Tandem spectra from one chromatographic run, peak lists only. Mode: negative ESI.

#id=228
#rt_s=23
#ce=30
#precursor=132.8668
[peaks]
132.8668 Th, 100
115.0027 Th, 4
74.0290 Th, 1
72.9916 Th, 1
71.0125 Th, 5

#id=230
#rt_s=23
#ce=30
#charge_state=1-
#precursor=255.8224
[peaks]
255.8219 Th, 4
219.8951 Th, 1
219.8453 Th, 100
217.8505 Th, 2
54.9600 Th, 1

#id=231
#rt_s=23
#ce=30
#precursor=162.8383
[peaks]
162.8383 Th, 100
61.9870 Th, 14

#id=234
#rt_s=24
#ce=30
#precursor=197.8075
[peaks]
197.8075 Th, 100
162.8383 Th, 85
160.8413 Th, 32
153.8994 Th, 5
141.9117 Th, 4
123.9008 Th, 1
103.9190 Th, 1
61.9869 Th, 4

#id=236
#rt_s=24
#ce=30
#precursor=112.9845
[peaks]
68.9943 Th, 100
62.8947 Th, 91
60.0058 Th, 95

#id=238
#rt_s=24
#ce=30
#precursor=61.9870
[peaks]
61.9870 Th, 100

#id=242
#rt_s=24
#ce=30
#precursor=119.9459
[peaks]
116.9279 Th, 4
99.9239 Th, 5
61.9871 Th, 100

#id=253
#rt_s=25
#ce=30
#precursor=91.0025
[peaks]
86.3859 Th, 100
51.0384 Th, 100

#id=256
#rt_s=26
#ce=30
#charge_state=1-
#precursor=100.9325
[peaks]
100.9324 Th, 100
73.0280 Th, 1

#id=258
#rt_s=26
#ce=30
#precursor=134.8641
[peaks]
134.8645 Th, 100
99.4369 Th, 1
65.3899 Th, 1
50.2296 Th, 1

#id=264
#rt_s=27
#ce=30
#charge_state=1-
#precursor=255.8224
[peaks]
255.8220 Th, 5
219.8454 Th, 100
217.8493 Th, 2

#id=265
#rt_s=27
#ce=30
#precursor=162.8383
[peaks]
162.8383 Th, 100
116.9193 Th, 1
61.9870 Th, 17

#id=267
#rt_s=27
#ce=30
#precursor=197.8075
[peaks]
197.8075 Th, 100
177.9024 Th, 2
162.8383 Th, 89
160.8413 Th, 33
153.8996 Th, 5
141.9118 Th, 4
123.9011 Th, 2
103.9188 Th, 1
61.9870 Th, 5

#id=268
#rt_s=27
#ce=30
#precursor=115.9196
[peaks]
115.9198 Th, 100
99.9246 Th, 14

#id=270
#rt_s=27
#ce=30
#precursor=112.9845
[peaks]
107.5354 Th, 95
88.1065 Th, 86
80.9387 Th, 76
78.4032 Th, 84
52.9473 Th, 100

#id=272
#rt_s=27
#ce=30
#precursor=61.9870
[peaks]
61.9870 Th, 100

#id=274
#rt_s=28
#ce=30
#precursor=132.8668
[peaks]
132.8668 Th, 100
115.0019 Th, 2
71.0125 Th, 5
55.9352 Th, 1

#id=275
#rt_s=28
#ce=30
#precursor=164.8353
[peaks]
164.8355 Th, 100
121.0283 Th, 8
61.9870 Th, 4

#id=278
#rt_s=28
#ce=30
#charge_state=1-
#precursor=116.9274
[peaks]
116.9274 Th, 100
99.9247 Th, 17
94.1235 Th, 1
73.0283 Th, 1

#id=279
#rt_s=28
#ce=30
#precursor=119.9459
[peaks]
116.6468 Th, 4
95.8823 Th, 4
83.4960 Th, 4
61.9871 Th, 100
56.2738 Th, 4
55.7413 Th, 3

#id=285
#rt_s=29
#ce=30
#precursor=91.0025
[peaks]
74.0678 Th, 100

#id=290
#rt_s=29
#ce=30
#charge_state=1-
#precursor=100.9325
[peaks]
100.9324 Th, 100
73.0279 Th, 1
59.0126 Th, 1

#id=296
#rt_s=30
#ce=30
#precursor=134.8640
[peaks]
134.8643 Th, 100
103.0720 Th, 1
99.9235 Th, 1
87.1009 Th, 1
73.0422 Th, 1

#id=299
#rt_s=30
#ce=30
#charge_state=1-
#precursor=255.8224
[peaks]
255.8227 Th, 4
219.8452 Th, 100
219.7936 Th, 1
217.8498 Th, 2
54.9599 Th, 1

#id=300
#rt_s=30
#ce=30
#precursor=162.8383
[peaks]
162.8384 Th, 100
116.9200 Th, 1
61.9871 Th, 20

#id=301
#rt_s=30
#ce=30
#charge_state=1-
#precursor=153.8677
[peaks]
153.8678 Th, 100
88.0522 Th, 1
61.9870 Th, 2

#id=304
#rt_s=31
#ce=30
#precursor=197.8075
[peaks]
197.8076 Th, 100
177.9027 Th, 1
162.8383 Th, 96
160.8413 Th, 32
153.8995 Th, 4
141.9117 Th, 3
123.9008 Th, 2
61.9871 Th, 5

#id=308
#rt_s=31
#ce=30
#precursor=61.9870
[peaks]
61.9870 Th, 100

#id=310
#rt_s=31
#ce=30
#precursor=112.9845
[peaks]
98.1267 Th, 80
72.7621 Th, 70
68.9944 Th, 100
53.9292 Th, 60
53.8337 Th, 62
53.5507 Th, 68
52.7703 Th, 65
51.7593 Th, 72

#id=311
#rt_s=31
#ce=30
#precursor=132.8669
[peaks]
132.8669 Th, 100
115.0023 Th, 6
81.9060 Th, 1
71.0126 Th, 2

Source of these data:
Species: Arabidopsis thaliana
Acquired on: Thermo Q Exactive HF hybrid Orbitrap
This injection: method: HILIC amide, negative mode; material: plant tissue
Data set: Arabidopsis Nit1 knockout metabolomics
Accession: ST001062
